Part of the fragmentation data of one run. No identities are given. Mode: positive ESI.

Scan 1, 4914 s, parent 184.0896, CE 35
(68.9220, 19)
(70.0047, 13)
(86.0428, 137)
(104.9977, 20)
(106.0633, 65)
(111.9312, 29)
(123.1129, 20)
(126.0320, 12)
(129.8881, 83)
(138.0542, 61)
(140.1055, 53)
(148.0137, 521)
(149.0177, 33)
(152.1535, 65)
(152.9905, 14)
(156.1310, 48)
(165.9663, 1000)
(167.1268, 25)
(169.0505, 49)

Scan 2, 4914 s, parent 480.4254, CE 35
(171.1310, 66)
(181.0286, 70)
(186.0834, 44)
(196.1805, 105)
(259.0113, 51)
(282.2738, 91)
(287.1721, 134)
(293.2470, 49)
(299.1751, 160)
(315.0844, 90)
(316.7563, 134)
(319.2680, 104)
(320.0513, 45)
(321.8479, 158)
(350.6566, 137)
(353.1738, 122)
(378.4449, 108)
(388.1619, 114)
(391.6860, 62)
(393.3245, 70)
(394.9532, 38)
(396.0013, 45)
(406.4378, 90)
(407.1453, 58)
(416.0307, 77)
(422.3706, 86)
(423.1040, 239)
(434.0688, 76)
(435.1166, 112)
(439.4053, 105)
(440.3557, 31)
(462.4369, 1000)
(463.2254, 69)
(464.1018, 151)
(475.4792, 65)

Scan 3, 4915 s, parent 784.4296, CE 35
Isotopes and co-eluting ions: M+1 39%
(604.3992, 152)
(622.3499, 1000)
(766.1752, 26)

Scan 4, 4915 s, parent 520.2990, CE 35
(184.0370, 319)
(502.3381, 1000)

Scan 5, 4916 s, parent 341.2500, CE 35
(108.9138, 17)
(121.0272, 36)
(122.9211, 11)
(135.0697, 34)
(147.0791, 18)
(149.0770, 34)
(157.0359, 15)
(161.0463, 21)
(163.0811, 11)
(168.9777, 13)
(172.9973, 11)
(175.0846, 18)
(187.1737, 14)
(189.1050, 20)
(217.0857, 13)
(231.1451, 20)
(243.1446, 14)
(245.2636, 11)
(247.3065, 45)
(299.1814, 17)
(305.3035, 32)
(313.2070, 14)
(323.2391, 1000)

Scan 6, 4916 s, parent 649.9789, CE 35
(211.0548, 141)
(221.1288, 464)
(271.0634, 1000)
(277.1429, 689)
(279.2840, 102)
(291.3090, 100)
(309.0724, 201)
(319.1253, 142)
(325.9972, 116)
(337.1194, 173)
(343.0936, 233)
(369.1373, 154)
(388.3402, 115)
(399.3624, 295)
(404.8157, 102)
(449.1497, 92)
(457.7286, 125)
(464.1385, 101)
(469.2169, 378)
(485.4317, 134)
(489.4547, 151)
(520.4951, 279)
(535.6945, 115)
(537.3893, 105)
(543.4454, 97)
(561.5058, 211)
(562.7063, 215)
(577.4119, 357)
(589.3080, 201)
(591.3321, 217)
(593.3803, 116)
(599.6481, 107)
(613.3405, 476)
(614.4238, 283)
(631.1778, 675)
(632.5118, 373)

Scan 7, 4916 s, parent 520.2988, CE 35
(184.1098, 331)
(502.4007, 1000)

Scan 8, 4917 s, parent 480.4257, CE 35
(166.1298, 221)
(167.0900, 73)
(202.0889, 169)
(209.2407, 111)
(226.9970, 78)
(273.1467, 253)
(279.2216, 478)
(294.3499, 73)
(298.9983, 160)
(300.1494, 270)
(300.9642, 115)
(311.7536, 94)
(335.2760, 255)
(346.2075, 466)
(350.1375, 152)
(352.2533, 103)
(367.3855, 95)
(384.0810, 141)
(404.2301, 132)
(419.9436, 572)
(421.8239, 245)
(423.2086, 1000)
(434.5071, 213)
(436.4153, 88)
(445.3692, 361)
(448.4494, 512)
(452.0732, 222)
(455.5096, 245)
(462.3584, 864)
(463.2573, 505)
(464.7474, 240)

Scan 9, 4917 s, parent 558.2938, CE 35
(203.1396, 13)
(250.9966, 24)
(261.9137, 29)
(277.1733, 13)
(312.1404, 11)
(321.1555, 57)
(353.3572, 63)
(361.1695, 45)
(375.3747, 21)
(385.3188, 17)
(389.4307, 24)
(412.1936, 17)
(428.2601, 71)
(437.3294, 19)
(442.2823, 71)
(443.1796, 37)
(445.2241, 23)
(457.3950, 14)
(460.8688, 12)
(471.1317, 14)
(476.2082, 14)
(477.3082, 33)
(486.7792, 31)
(498.0337, 16)
(499.2333, 1000)
(500.2355, 17)
(502.6655, 14)
(504.5971, 15)
(505.4233, 29)
(512.7402, 17)
(513.4233, 36)
(516.5049, 22)
(522.6569, 26)
(539.6852, 58)
(540.5180, 52)
(541.1354, 20)

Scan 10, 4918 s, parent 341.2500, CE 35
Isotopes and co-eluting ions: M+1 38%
(108.9858, 21)
(121.0841, 27)
(123.0349, 18)
(135.1173, 41)
(146.9637, 18)
(149.1354, 21)
(161.0090, 17)
(163.1546, 10)
(174.9886, 13)
(177.1145, 10)
(183.0311, 15)
(189.1255, 12)
(203.1170, 11)
(205.2582, 10)
(217.1352, 24)
(231.1177, 15)
(243.1978, 11)
(245.1624, 13)
(271.0248, 12)
(277.2277, 10)
(295.2878, 12)
(299.1870, 12)
(305.3567, 35)
(313.1976, 24)
(323.2581, 1000)

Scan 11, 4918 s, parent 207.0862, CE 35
(68.9447, 100)
(82.8978, 34)
(86.9060, 13)
(88.9710, 208)
(98.9436, 25)
(100.9513, 16)
(106.9707, 20)
(110.9240, 87)
(121.0370, 15)
(128.9922, 350)
(133.0551, 507)
(137.0417, 24)
(144.9553, 338)
(146.9455, 288)
(149.1216, 104)
(151.0319, 958)
(159.1024, 14)
(160.9050, 48)
(163.0633, 41)
(164.0348, 20)
(165.0933, 72)
(171.0421, 14)
(174.8828, 26)
(176.1054, 287)
(177.0446, 327)
(179.0489, 151)
(189.0190, 1000)
(190.1418, 26)
(191.0743, 63)
(191.9524, 119)
(198.1564, 20)

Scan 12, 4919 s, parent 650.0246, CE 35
(188.9329, 252)
(225.2673, 195)
(229.1021, 148)
(232.9720, 210)
(235.1067, 158)
(271.1980, 495)
(272.0614, 564)
(277.0622, 1000)
(305.1484, 196)
(319.9847, 151)
(321.2079, 387)
(368.2908, 190)
(381.2825, 165)
(394.0021, 156)
(401.1031, 173)
(423.2130, 190)
(424.3491, 195)
(457.3196, 144)
(471.3847, 291)
(475.3296, 567)
(477.4611, 227)
(479.4860, 247)
(481.5640, 153)
(485.3467, 265)
(507.7999, 222)
(517.2782, 231)
(549.6227, 205)
(561.1944, 268)
(589.4104, 177)
(591.4981, 341)
(592.8010, 315)
(593.4855, 231)
(613.3444, 242)
(618.6727, 210)
(631.4779, 741)
(632.3454, 636)

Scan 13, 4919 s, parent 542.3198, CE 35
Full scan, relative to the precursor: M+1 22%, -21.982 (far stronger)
(283.2974, 14)
(325.1517, 11)
(409.2869, 11)
(467.2466, 11)
(482.0512, 13)
(483.3379, 1000)
(492.7155, 13)
(510.4690, 11)
(523.5959, 13)
(524.3491, 17)

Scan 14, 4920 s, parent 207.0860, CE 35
(88.9423, 150)
(98.9374, 20)
(100.9236, 18)
(105.0359, 17)
(111.0420, 132)
(119.0317, 14)
(120.9302, 19)
(124.8383, 12)
(128.9032, 317)
(133.0028, 395)
(136.9307, 24)
(145.0536, 239)
(146.9552, 234)
(149.0416, 55)
(150.9315, 729)
(160.9979, 24)
(163.1071, 26)
(165.0417, 26)
(171.1040, 23)
(174.9815, 36)
(175.9977, 174)
(177.1190, 304)
(179.0703, 127)
(188.9417, 1000)
(191.1758, 34)
(192.0502, 81)

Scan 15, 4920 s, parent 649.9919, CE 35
(189.0365, 131)
(233.1609, 142)
(262.9348, 75)
(265.9574, 108)
(267.1053, 92)
(271.1278, 1000)
(276.9682, 194)
(321.2324, 286)
(323.2801, 102)
(327.3871, 276)
(337.3783, 88)
(391.3484, 92)
(401.1819, 102)
(405.8663, 106)
(419.2943, 140)
(433.1433, 135)
(437.1287, 230)
(438.4174, 70)
(445.2388, 218)
(474.9491, 366)
(476.1989, 211)
(476.8366, 239)
(483.3970, 103)
(516.4047, 81)
(517.7565, 86)
(537.0602, 112)
(541.1725, 91)
(575.0314, 180)
(589.3670, 92)
(591.2774, 81)
(593.2939, 304)
(613.2432, 252)
(617.9130, 169)
(621.1291, 107)
(631.4598, 830)
(632.4924, 125)

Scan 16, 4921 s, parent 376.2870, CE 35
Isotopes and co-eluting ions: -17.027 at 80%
(185.0532, 114)
(206.9790, 103)
(220.1091, 56)
(226.2865, 203)
(255.3017, 72)
(257.7491, 139)
(263.1156, 72)
(263.9808, 129)
(271.7473, 72)
(280.2962, 59)
(319.1047, 539)
(320.1209, 1000)
(330.3617, 103)
(332.3589, 149)
(340.0916, 317)
(358.2797, 396)
(361.0853, 72)
(366.8443, 470)

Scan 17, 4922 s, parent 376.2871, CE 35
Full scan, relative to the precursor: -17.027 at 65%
(144.9503, 28)
(156.9566, 14)
(163.1418, 28)
(203.8117, 69)
(224.8712, 16)
(257.2109, 64)
(263.0146, 72)
(264.0477, 33)
(286.3260, 92)
(288.2874, 16)
(295.0589, 35)
(299.2273, 20)
(306.9512, 26)
(319.2931, 222)
(320.1409, 1000)
(329.7149, 41)
(332.3872, 20)
(333.8776, 18)
(341.4110, 78)
(349.2280, 91)
(358.2846, 231)
(366.9977, 169)

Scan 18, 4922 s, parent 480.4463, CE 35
(210.9247, 168)
(219.0872, 107)
(220.0073, 83)
(227.2100, 111)
(231.2806, 205)
(237.0859, 168)
(238.0096, 177)
(250.0285, 91)
(259.1502, 605)
(260.0973, 612)
(266.1762, 99)
(279.1933, 107)
(298.0467, 83)
(300.7753, 123)
(308.7040, 83)
(311.1480, 353)
(335.3492, 160)
(337.6693, 116)
(341.1481, 177)
(353.3835, 127)
(361.2845, 76)
(381.2751, 238)
(383.0406, 146)
(390.9808, 193)
(393.2685, 91)
(423.3921, 1000)
(424.4085, 205)
(434.2052, 232)
(436.8736, 154)
(445.0843, 186)
(449.3483, 269)
(451.2221, 268)
(462.3060, 917)
(463.1335, 663)

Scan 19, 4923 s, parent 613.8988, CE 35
(308.2810, 275)
(308.9676, 247)
(325.2067, 191)
(335.7548, 328)
(347.3896, 192)
(351.0062, 189)
(355.3018, 228)
(367.3197, 214)
(371.3255, 394)
(409.1959, 252)
(416.6816, 231)
(441.3718, 359)
(449.0241, 248)
(453.1091, 244)
(458.2692, 200)
(463.0497, 191)
(481.1890, 647)
(482.4039, 436)
(491.1990, 173)
(494.0552, 318)
(507.3890, 172)
(511.3928, 427)
(516.1406, 280)
(524.0706, 196)
(525.5588, 211)
(531.2736, 173)
(539.1970, 651)
(541.3679, 182)
(549.0455, 224)
(553.3267, 457)
(555.2341, 964)
(564.1739, 536)
(567.3992, 180)
(569.2144, 231)
(595.3349, 1000)
(596.7325, 977)

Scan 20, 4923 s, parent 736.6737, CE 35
(207.8887, 368)
(223.9200, 182)
(271.2238, 566)
(345.0181, 182)
(375.9601, 158)
(406.0975, 190)
(426.2382, 415)
(479.2756, 458)
(488.4105, 356)
(489.2728, 247)
(493.0268, 214)
(510.5671, 202)
(539.9378, 271)
(546.4579, 305)
(552.1263, 286)
(572.5602, 262)
(573.4533, 294)
(574.2673, 626)
(582.2902, 217)
(592.6413, 173)
(605.6163, 166)
(607.6467, 522)
(634.4387, 410)
(638.7048, 212)
(648.3514, 177)
(649.8743, 594)
(655.4979, 252)
(663.5853, 1000)
(673.4985, 275)
(690.7720, 247)
(692.1978, 189)
(699.3694, 294)
(700.4842, 386)
(713.8653, 780)
(718.2988, 989)
(719.4612, 223)

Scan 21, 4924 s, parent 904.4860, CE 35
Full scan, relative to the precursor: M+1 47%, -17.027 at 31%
(260.1838, 158)
(282.8243, 349)
(286.8619, 344)
(458.4584, 460)
(516.5590, 527)
(517.4673, 682)
(518.3593, 275)
(522.1629, 128)
(547.2847, 172)
(614.2939, 253)
(621.5398, 216)
(623.2924, 224)
(651.4543, 476)
(653.5363, 475)
(675.3956, 1000)
(714.1020, 849)
(732.5710, 187)
(742.3482, 298)
(760.2847, 275)
(768.5131, 188)
(772.2945, 201)
(794.0615, 227)
(830.7144, 245)
(846.0087, 476)
(886.1552, 448)
(887.0544, 999)

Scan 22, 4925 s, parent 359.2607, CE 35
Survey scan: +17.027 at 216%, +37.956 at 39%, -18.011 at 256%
(107.0371, 51)
(113.0224, 84)
(132.9148, 30)
(137.0715, 32)
(138.9762, 51)
(173.0963, 23)
(177.0926, 87)
(178.8947, 102)
(185.1326, 57)
(188.7801, 23)
(199.2175, 61)
(217.1304, 23)
(220.9577, 38)
(229.0705, 60)
(233.1742, 117)
(241.1438, 84)
(243.1176, 69)
(249.1390, 56)
(271.0965, 354)
(279.8983, 349)
(296.2498, 35)
(298.1600, 97)
(299.2278, 110)
(301.1817, 65)
(303.3246, 32)
(313.2714, 194)
(323.2299, 84)
(327.1209, 66)
(331.0958, 114)
(332.2390, 139)
(339.2204, 26)
(341.3421, 1000)
(350.0945, 42)

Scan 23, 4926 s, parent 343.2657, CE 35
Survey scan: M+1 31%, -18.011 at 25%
(109.0528, 17)
(123.1080, 12)
(205.0008, 11)
(247.2407, 21)
(249.1994, 19)
(283.1922, 14)
(296.9656, 16)
(301.2274, 13)
(307.2058, 78)
(325.1835, 1000)
(325.9134, 10)

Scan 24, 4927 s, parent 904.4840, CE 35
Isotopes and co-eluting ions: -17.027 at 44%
(335.3076, 271)
(409.1038, 422)
(434.6572, 292)
(499.4361, 269)
(517.9779, 436)
(524.0921, 500)
(564.3212, 402)
(568.9593, 223)
(576.5493, 546)
(583.6129, 338)
(585.2190, 628)
(644.7111, 328)
(645.5456, 351)
(657.1268, 1000)
(658.1744, 339)
(674.4014, 292)
(675.3553, 837)
(689.3453, 385)
(745.4092, 407)
(757.6048, 309)
(783.3492, 377)
(830.7258, 753)
(872.7062, 731)
(886.6240, 315)

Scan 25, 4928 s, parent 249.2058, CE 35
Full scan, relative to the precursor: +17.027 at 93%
(83.0618, 17)
(95.0419, 22)
(96.9219, 14)
(100.8992, 38)
(103.9280, 11)
(109.0338, 11)
(116.8955, 123)
(121.1566, 12)
(123.1333, 10)
(133.0318, 12)
(147.1650, 13)
(151.0818, 20)
(159.0762, 25)
(163.0750, 11)
(170.9963, 13)
(173.1335, 1000)
(175.0036, 128)
(179.1581, 12)
(189.0768, 63)
(190.8183, 34)
(192.8679, 47)
(202.9389, 27)
(205.1361, 31)
(207.0568, 65)
(213.1476, 20)
(217.1010, 41)
(219.1343, 13)
(221.0513, 36)
(231.0997, 263)
(234.0349, 31)

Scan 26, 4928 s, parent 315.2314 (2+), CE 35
(104.9893, 60)
(130.8986, 39)
(135.0457, 39)
(137.0634, 61)
(159.2789, 67)
(161.1153, 54)
(171.0881, 52)
(173.1098, 65)
(175.1512, 617)
(183.0376, 37)
(187.2010, 44)
(203.2673, 55)
(205.0728, 119)
(209.2659, 46)
(211.1855, 50)
(213.1169, 145)
(218.9416, 37)
(225.3324, 68)
(227.3242, 40)
(239.3703, 62)
(241.3551, 63)
(243.2099, 105)
(255.2683, 652)
(256.9917, 88)
(265.2489, 222)
(269.2148, 111)
(271.0669, 123)
(273.3423, 131)
(283.3254, 1000)
(286.2387, 44)
(287.1859, 225)
(296.7060, 422)
(297.3747, 369)
(298.9572, 146)
(300.1644, 300)
(301.2199, 108)

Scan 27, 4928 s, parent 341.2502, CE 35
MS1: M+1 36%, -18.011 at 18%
(109.0754, 12)
(123.1056, 14)
(145.0428, 11)
(184.9469, 12)
(247.2184, 29)
(249.1446, 14)
(297.0369, 19)
(307.3007, 64)
(314.2700, 11)
(325.2059, 1000)

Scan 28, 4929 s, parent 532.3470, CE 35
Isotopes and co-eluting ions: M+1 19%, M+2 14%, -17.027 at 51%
(161.1031, 129)
(189.1139, 59)
(193.9110, 81)
(195.1351, 172)
(203.2301, 94)
(207.1771, 85)
(221.0829, 61)
(225.2221, 534)
(239.2809, 78)
(243.2794, 74)
(261.0432, 63)
(275.1738, 96)
(296.6807, 175)
(317.3345, 87)
(327.0635, 78)
(350.1429, 75)
(353.3479, 604)
(358.9132, 86)
(392.9050, 169)
(400.4609, 66)
(411.3087, 67)
(416.4016, 106)
(421.8375, 85)
(431.1749, 408)
(433.1202, 98)
(451.3206, 108)
(458.2330, 83)
(463.8066, 83)
(470.2962, 66)
(486.7288, 177)
(487.3661, 647)
(495.9424, 196)
(497.1131, 239)
(514.3565, 1000)
(515.3347, 129)
(524.1823, 66)

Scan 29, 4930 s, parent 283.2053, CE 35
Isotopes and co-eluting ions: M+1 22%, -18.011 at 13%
(95.1083, 54)
(106.9467, 45)
(109.0446, 47)
(119.0419, 53)
(121.0459, 36)
(133.1095, 36)
(135.0087, 75)
(145.0891, 69)
(149.0246, 150)
(157.0401, 74)
(159.0608, 41)
(163.0221, 47)
(168.9966, 74)
(171.1492, 72)
(173.1468, 178)
(175.0782, 45)
(183.1010, 61)
(185.2062, 40)
(187.1265, 40)
(191.1445, 93)
(195.0695, 106)
(196.9969, 59)
(199.1879, 92)
(209.2154, 146)
(211.0808, 38)
(213.1228, 117)
(223.2084, 164)
(225.1573, 160)
(227.1192, 154)
(237.1714, 133)
(239.1640, 67)
(241.0703, 122)
(247.2097, 114)
(253.0376, 35)
(255.2451, 467)
(265.2009, 1000)

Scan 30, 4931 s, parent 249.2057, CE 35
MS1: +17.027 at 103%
(73.1025, 10)
(99.0252, 14)
(114.8370, 252)
(116.9736, 163)
(119.1073, 11)
(120.8569, 19)
(122.9908, 49)
(149.1173, 17)
(161.1801, 11)
(162.9799, 19)
(164.9160, 28)
(172.9535, 1000)
(174.9374, 79)
(179.0394, 16)
(187.1940, 28)
(189.0088, 60)
(191.1607, 57)
(193.1776, 71)
(203.2225, 50)
(205.1229, 29)
(207.1938, 89)
(213.1061, 15)
(221.0467, 60)
(231.0437, 237)
(232.0977, 11)
(234.0758, 32)

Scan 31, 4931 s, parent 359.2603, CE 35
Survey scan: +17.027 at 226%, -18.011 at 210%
(106.0824, 61)
(119.9773, 36)
(149.1393, 23)
(181.1293, 30)
(197.1085, 23)
(205.2075, 32)
(217.9592, 48)
(219.1733, 26)
(225.0222, 41)
(227.1066, 48)
(237.2169, 85)
(241.0784, 55)
(245.1379, 73)
(251.2713, 56)
(253.0139, 33)
(256.7186, 39)
(261.1425, 26)
(265.3262, 45)
(267.2365, 66)
(273.2942, 23)
(284.2426, 38)
(288.2672, 27)
(296.3614, 23)
(299.3324, 126)
(300.3558, 28)
(301.1706, 60)
(302.2738, 31)
(311.0253, 48)
(314.1012, 49)
(315.2087, 26)
(317.3237, 27)
(323.1979, 36)
(329.1190, 215)
(330.1033, 53)
(331.3690, 152)
(341.2387, 1000)

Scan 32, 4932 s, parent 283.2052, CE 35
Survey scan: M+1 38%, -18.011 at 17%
(95.0155, 46)
(107.0438, 42)
(108.9852, 48)
(118.9552, 49)
(121.0303, 54)
(133.1372, 35)
(134.9487, 100)
(145.0715, 117)
(147.0270, 41)
(149.0414, 101)
(157.0267, 76)
(158.9711, 127)
(161.1890, 40)
(169.0668, 73)
(171.1854, 92)
(173.1570, 135)
(175.1186, 45)
(183.0840, 82)
(185.1685, 66)
(191.0952, 66)
(195.0987, 139)
(197.1566, 56)
(199.1635, 89)
(209.1413, 174)
(213.2185, 121)
(223.1697, 181)
(225.1374, 168)
(227.0594, 138)
(237.1719, 134)
(239.3033, 82)
(241.2526, 89)
(247.2686, 93)
(253.1616, 40)
(255.2458, 508)
(265.1675, 1000)
(268.2408, 45)

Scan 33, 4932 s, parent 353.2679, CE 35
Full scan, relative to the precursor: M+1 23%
(109.0718, 31)
(120.9485, 31)
(123.1628, 54)
(131.0819, 24)
(150.9797, 20)
(158.9509, 29)
(160.9188, 17)
(163.1028, 31)
(165.1653, 18)
(173.0977, 36)
(175.1183, 21)
(177.0988, 40)
(179.2085, 28)
(201.1139, 19)
(203.1261, 21)
(209.0610, 16)
(211.9792, 15)
(219.2496, 15)
(221.0766, 19)
(223.1740, 19)
(243.2639, 162)
(251.1802, 16)
(254.1151, 17)
(261.2813, 1000)
(263.3052, 19)
(265.1933, 19)
(279.3170, 118)
(283.2431, 27)
(293.2105, 27)
(295.2456, 46)
(307.1637, 20)
(311.1658, 15)
(317.1978, 36)
(325.1745, 19)
(335.2465, 407)
(336.3646, 42)

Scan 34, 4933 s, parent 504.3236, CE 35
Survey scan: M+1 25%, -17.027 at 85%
(149.1459, 26)
(163.0531, 56)
(175.0564, 18)
(207.1750, 36)
(224.0607, 38)
(238.0940, 30)
(251.0984, 16)
(264.0041, 22)
(271.8993, 68)
(282.2300, 40)
(301.1317, 116)
(329.0374, 81)
(338.4005, 24)
(340.8915, 24)
(345.1376, 28)
(372.0970, 156)
(386.4748, 42)
(392.1201, 16)
(418.2280, 25)
(426.8758, 28)
(430.2627, 76)
(431.3653, 46)
(441.1154, 31)
(444.1636, 340)
(445.3038, 186)
(460.1552, 143)
(469.1968, 40)
(486.5177, 823)
(487.2836, 1000)
(490.2435, 41)

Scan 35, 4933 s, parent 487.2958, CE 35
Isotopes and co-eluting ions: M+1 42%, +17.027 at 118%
(212.7715, 11)
(351.1754, 14)
(375.2318, 342)
(425.2972, 12)
(431.1948, 1000)
(441.1680, 14)
(442.7853, 14)
(453.1250, 12)
(468.7878, 20)
(469.4164, 38)
(471.8467, 17)

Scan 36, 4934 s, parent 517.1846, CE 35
(164.8775, 141)
(179.1660, 282)
(184.1906, 108)
(209.1530, 91)
(220.1751, 223)
(236.0815, 214)
(255.1510, 184)
(268.9420, 121)
(296.9849, 379)
(301.3077, 90)
(310.9786, 150)
(323.3118, 370)
(347.0594, 174)
(354.9741, 152)
(382.3242, 125)
(385.1522, 69)
(387.1313, 234)
(391.0628, 197)
(396.4210, 370)
(406.1155, 130)
(418.3715, 101)
(425.5165, 201)
(429.7269, 99)
(431.4232, 65)
(441.4187, 133)
(443.4008, 282)
(459.4177, 124)
(470.4016, 150)
(473.7726, 141)
(476.5432, 215)
(485.3130, 189)
(498.5892, 261)
(499.3188, 1000)

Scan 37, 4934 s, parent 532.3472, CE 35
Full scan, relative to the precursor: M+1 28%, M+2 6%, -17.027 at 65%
(153.0951, 128)
(170.9098, 90)
(209.0585, 41)
(211.0896, 63)
(243.2877, 45)
(255.1186, 47)
(261.9395, 63)
(274.2664, 41)
(289.9774, 55)
(305.1897, 77)
(307.8940, 41)
(311.1776, 69)
(314.2527, 44)
(334.7090, 48)
(335.8328, 47)
(353.3251, 365)
(368.1913, 110)
(401.3552, 66)
(403.0741, 52)
(429.0915, 44)
(431.0779, 361)
(431.6912, 51)
(440.3355, 55)
(443.8218, 72)
(473.3182, 89)
(479.1769, 61)
(487.1784, 212)
(490.0699, 49)
(496.7523, 476)
(497.5504, 50)
(502.3577, 51)
(512.4312, 47)
(514.3987, 1000)
(515.1201, 49)
(522.8208, 62)
(523.8505, 107)

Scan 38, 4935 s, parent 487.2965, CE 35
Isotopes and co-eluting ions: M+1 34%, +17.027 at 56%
(188.9713, 15)
(255.2403, 14)
(283.1823, 11)
(310.2949, 23)
(371.4380, 16)
(375.2238, 443)
(431.2587, 1000)
(433.1028, 15)
(438.5032, 12)
(441.9839, 12)
(443.6650, 11)
(458.1630, 10)
(469.1414, 53)

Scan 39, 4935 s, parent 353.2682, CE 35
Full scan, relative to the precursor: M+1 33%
(108.9649, 17)
(123.1626, 31)
(135.1118, 31)
(145.0804, 20)
(149.1891, 37)
(151.1587, 29)
(159.0051, 40)
(160.9331, 23)
(163.0509, 32)
(173.2122, 28)
(175.2267, 17)
(179.1307, 19)
(181.0502, 17)
(187.1126, 37)
(201.1711, 18)
(205.2155, 25)
(215.1367, 26)
(216.9411, 39)
(225.1993, 16)
(233.1882, 27)
(235.1949, 16)
(243.2581, 283)
(251.2433, 20)
(261.2509, 1000)
(265.1362, 19)
(267.1196, 18)
(270.9361, 16)
(279.1969, 136)
(293.1418, 18)
(295.2147, 68)
(297.2343, 35)
(312.0508, 17)
(317.2993, 22)
(325.2933, 49)
(335.2736, 445)
(336.2429, 66)

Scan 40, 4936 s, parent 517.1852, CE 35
(165.0983, 77)
(192.8335, 115)
(195.0461, 135)
(199.0528, 243)
(208.8670, 148)
(211.0999, 362)
(262.2518, 89)
(265.1216, 174)
(271.0713, 295)
(277.2749, 83)
(282.2276, 223)
(291.1731, 165)
(296.8710, 115)
(311.0390, 145)
(317.0121, 174)
(323.2809, 1000)
(330.2711, 342)
(331.2413, 109)
(345.2463, 155)
(346.3098, 77)
(386.8734, 236)
(419.2415, 103)
(433.3087, 102)
(456.5409, 115)
(458.3442, 89)
(459.3310, 166)
(467.2914, 96)
(480.6932, 316)
(485.3248, 217)
(488.1206, 321)
(489.7858, 100)
(497.1536, 90)
(498.3283, 481)
(499.3600, 631)
(500.1695, 184)
(501.0173, 129)

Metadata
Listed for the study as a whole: Petroselinum crispum, blank sample
Acquired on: LTQ-FT (Thermo Fisher Scientific)
Run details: treatment: greenhouse grown; tissue: shoot; cultivar: Paramount
Study: LC-MS analysis of parsley
Repository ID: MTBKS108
